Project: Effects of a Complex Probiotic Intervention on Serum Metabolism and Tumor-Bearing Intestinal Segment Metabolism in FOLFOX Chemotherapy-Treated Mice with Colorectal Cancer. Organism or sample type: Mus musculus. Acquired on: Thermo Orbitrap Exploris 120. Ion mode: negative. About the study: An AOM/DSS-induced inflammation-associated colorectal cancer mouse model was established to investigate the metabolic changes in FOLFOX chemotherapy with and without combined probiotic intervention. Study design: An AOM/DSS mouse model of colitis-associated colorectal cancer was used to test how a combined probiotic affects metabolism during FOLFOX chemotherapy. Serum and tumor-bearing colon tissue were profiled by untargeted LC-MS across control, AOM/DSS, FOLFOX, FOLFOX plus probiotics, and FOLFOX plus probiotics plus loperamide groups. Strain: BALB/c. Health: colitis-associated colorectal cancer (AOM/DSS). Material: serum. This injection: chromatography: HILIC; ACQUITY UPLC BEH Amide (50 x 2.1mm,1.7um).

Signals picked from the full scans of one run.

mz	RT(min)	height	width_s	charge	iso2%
139.014	0.06	2.0e4	7	-	-
215.032	0.10	2.3e4	7	-	-
507.778	0.10	2.1e4	6	-	-
408.824	0.11	1.9e4	6	-	-
358.891	0.13	1.9e4	4	-	-
621.773	0.14	2.0e4	7	-	-
350.906	0.15	2.0e4	6	-	-
510.880	0.15	1.9e4	6	-	-
248.972	0.19	2.2e5	2	-	-
263.001	0.22	1.9e6	3	-	-
335.022	0.23	1.7e6	4	-	-
377.068	0.23	1.6e6	3	-	-
229.017	0.23	1.6e6	4	-	-
351.018	0.23	1.2e6	4	-	-
495.312	0.24	1.6e6	5	-	-
230.996	0.24	8.5e5	5	-	-
1036.769	0.26	1.6e6	3	-	-
202.017	0.26	7.1e5	3	-	-
780.587	0.34	1.6e6	3	-	-
465.303	0.35	1.5e6	6	-	-
1084.791	0.36	1.8e6	4	1	-
298.282	0.36	1.7e6	4	-	-
70.312	0.36	1.3e6	4	-	-
1112.823	0.36	1.2e6	4	-	-
597.427	0.37	1.9e6	3	-	-
73.029	0.37	1.2e6	24	-	-
173.071	0.40	1.6e6	3	-	-
119.976	0.40	1.6e6	7	-	-
112.985	0.40	1.3e6	48	-	-
148.040	0.41	1.4e6	3	-	-
116.928	0.42	1.5e6	13	-	-
205.034	0.42	1.2e6	3	-	-
899.528	0.42	8.5e5	3	-	-
327.289	0.43	1.7e6	3	-	-
211.133	0.43	1.4e6	3	-	-
531.439	0.43	1.2e6	5	1	-
283.226	0.43	9.9e5	3	-	-
901.541	0.43	9.3e5	8	-	-
579.438	0.43	6.6e5	3	-	-
499.377	0.43	5.2e5	4	-	-
